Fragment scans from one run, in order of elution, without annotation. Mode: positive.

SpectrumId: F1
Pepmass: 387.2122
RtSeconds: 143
mz_array: [95.084, 113.058, 119.086, 121.101, 123.080, 127.036, 133.086, 141.091, 148.055, 149.095, 163.112, 165.127, 177.114, 189.130, 207.137, 208.142, 209.039, 209.150, 221.137, 224.128, 225.151, 303.100, 304.132, 327.197, 345.154, 371.226, 385.223, 385.251]
intensity_array: [12, 8, 12, 11, 12, 10, 14, 7, 8, 21, 15, 12, 12, 19, 100, 16, 11, 10, 8, 9, 8, 7, 8, 12, 8, 46, 15, 12]

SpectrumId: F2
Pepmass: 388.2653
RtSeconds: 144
mz_array: [110.072, 115.068, 119.060, 119.084, 123.081, 132.110, 133.083, 147.116, 149.026, 149.096, 176.102, 177.112, 187.097, 193.076, 197.005, 207.138, 208.143, 211.074, 221.135, 225.156, 227.129, 327.202, 337.802, 365.204, 371.228, 372.225, 384.981, 386.185]
intensity_array: [15, 10, 10, 10, 12, 11, 43, 14, 10, 20, 10, 27, 12, 19, 18, 78, 29, 10, 26, 15, 10, 14, 11, 12, 100, 15, 12, 10]

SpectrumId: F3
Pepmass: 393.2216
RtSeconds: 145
mz_array: [110.077, 121.035, 142.996, 148.062, 149.024, 151.046, 170.056, 179.072, 186.100, 197.079, 200.142, 201.119, 209.051, 209.088, 239.099, 259.108, 261.124, 285.094, 288.100, 291.111, 297.161, 306.139, 333.185, 341.882, 356.671, 357.126, 376.018, 391.194]
intensity_array: [42, 36, 36, 36, 100, 44, 38, 36, 41, 58, 41, 38, 39, 38, 42, 41, 66, 36, 36, 36, 36, 44, 36, 38, 42, 38, 36, 83]

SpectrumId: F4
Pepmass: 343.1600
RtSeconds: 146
mz_array: [87.939, 105.033, 109.051, 120.085, 121.070, 125.060, 128.057, 131.051, 149.096, 151.053, 156.079, 163.075, 164.079, 165.072, 167.072, 181.047, 182.059, 184.074, 193.058, 200.129, 209.079, 236.080, 272.219, 273.070, 281.086, 311.125, 325.093, 341.197]
intensity_array: [5, 19, 4, 5, 5, 4, 6, 5, 5, 5, 5, 100, 14, 6, 5, 8, 5, 5, 9, 5, 5, 5, 5, 5, 5, 5, 5, 5]

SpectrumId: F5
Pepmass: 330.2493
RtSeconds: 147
mz_array: [105.034, 107.051, 119.013, 131.047, 135.049, 144.061, 146.046, 149.060, 149.096, 153.074, 171.148, 173.059, 173.127, 184.050, 186.168, 199.142, 200.149, 201.136, 215.111, 217.128, 231.170, 233.082, 233.118, 245.113, 250.069, 257.121, 275.126, 279.096]
intensity_array: [18, 38, 9, 12, 10, 12, 10, 100, 14, 10, 57, 10, 27, 9, 16, 63, 9, 14, 12, 10, 26, 13, 23, 15, 11, 10, 16, 11]

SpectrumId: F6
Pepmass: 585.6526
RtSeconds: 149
mz_array: [110.073, 116.032, 129.108, 191.059, 194.124, 227.122, 229.119, 246.143, 253.093, 260.155, 268.069, 281.132, 283.151, 300.147, 321.108, 323.143, 337.098, 353.142, 356.134, 363.686, 365.130, 390.227, 413.252, 430.746, 454.704, 503.276, 510.605, 583.234]
intensity_array: [52, 52, 59, 57, 78, 57, 65, 61, 91, 57, 52, 54, 96, 57, 54, 89, 59, 57, 54, 52, 78, 54, 100, 67, 67, 59, 57, 67]

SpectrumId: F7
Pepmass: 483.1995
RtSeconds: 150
mz_array: [108.054, 137.030, 137.057, 138.064, 147.050, 166.092, 171.111, 195.112, 228.077, 233.123, 239.130, 240.090, 251.124, 265.075, 267.159, 271.095, 297.111, 298.116, 302.010, 315.121, 316.127, 317.189, 318.146, 358.201, 380.445, 397.690, 414.657, 456.202]
intensity_array: [17, 17, 100, 28, 20, 17, 17, 18, 19, 21, 17, 18, 29, 20, 29, 21, 53, 23, 19, 61, 19, 17, 17, 19, 17, 18, 18, 20]

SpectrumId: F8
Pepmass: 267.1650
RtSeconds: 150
mz_array: [104.051, 105.029, 120.078, 129.097, 134.938, 142.082, 149.136, 151.111, 155.020, 162.042, 167.072, 169.010, 175.077, 176.107, 178.038, 181.094, 187.103, 191.103, 209.128, 219.031, 220.986, 233.123, 249.151, 251.133, 251.231, 265.102, 265.138]
intensity_array: [39, 35, 39, 50, 43, 35, 48, 35, 44, 44, 35, 50, 43, 35, 41, 37, 39, 37, 41, 41, 41, 41, 37, 48, 67, 100, 98]

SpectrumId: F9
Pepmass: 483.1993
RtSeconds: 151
mz_array: [110.982, 134.977, 137.059, 156.079, 167.031, 183.078, 207.063, 211.071, 222.076, 237.086, 249.127, 250.075, 257.076, 261.105, 265.105, 283.153, 285.110, 297.113, 301.117, 315.119, 316.114, 320.103, 324.064, 337.104, 346.189, 407.155, 453.183, 480.718]
intensity_array: [17, 16, 100, 15, 16, 15, 16, 15, 16, 15, 16, 16, 16, 18, 21, 25, 26, 36, 16, 88, 20, 16, 18, 15, 15, 15, 17, 16]

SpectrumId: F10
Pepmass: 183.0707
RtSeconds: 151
mz_array: [91.054, 95.049, 96.052, 97.028, 107.087, 112.991, 121.102, 123.044, 124.918, 125.024, 126.022, 126.049, 126.975, 129.058, 133.067, 137.057, 140.048, 141.053, 143.055, 147.033, 151.023, 154.056, 155.069, 155.141, 156.073, 159.966, 167.103, 181.052]
intensity_array: [7, 12, 13, 8, 8, 8, 7, 100, 6, 27, 8, 6, 8, 7, 7, 7, 24, 7, 8, 9, 7, 7, 32, 7, 8, 7, 8, 7]

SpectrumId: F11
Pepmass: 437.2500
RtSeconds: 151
mz_array: [131.088, 157.099, 158.120, 176.038, 176.116, 184.074, 199.076, 211.098, 217.140, 227.099, 231.058, 237.092, 238.097, 251.117, 251.142, 252.136, 271.157, 277.126, 287.010, 288.137, 288.214, 293.173, 298.194, 299.107, 334.175, 393.738, 416.772, 417.270]
intensity_array: [61, 73, 64, 70, 82, 73, 64, 88, 76, 70, 100, 67, 76, 64, 97, 67, 64, 76, 76, 64, 79, 85, 67, 73, 94, 70, 67, 70]

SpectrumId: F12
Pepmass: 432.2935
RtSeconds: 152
mz_array: [103.052, 133.087, 140.049, 149.058, 153.053, 164.056, 177.111, 181.046, 191.114, 217.058, 221.135, 225.098, 230.048, 237.126, 237.190, 239.132, 258.113, 279.132, 283.173, 285.123, 324.182, 371.224, 372.228, 407.207, 412.149, 415.250, 416.257, 417.254]
intensity_array: [10, 40, 11, 10, 11, 12, 46, 12, 11, 10, 31, 15, 10, 13, 10, 10, 11, 11, 16, 11, 11, 15, 14, 12, 11, 100, 32, 18]

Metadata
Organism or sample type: Homo sapiens
Acquired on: maXis
This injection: material: skin swab
Dataset: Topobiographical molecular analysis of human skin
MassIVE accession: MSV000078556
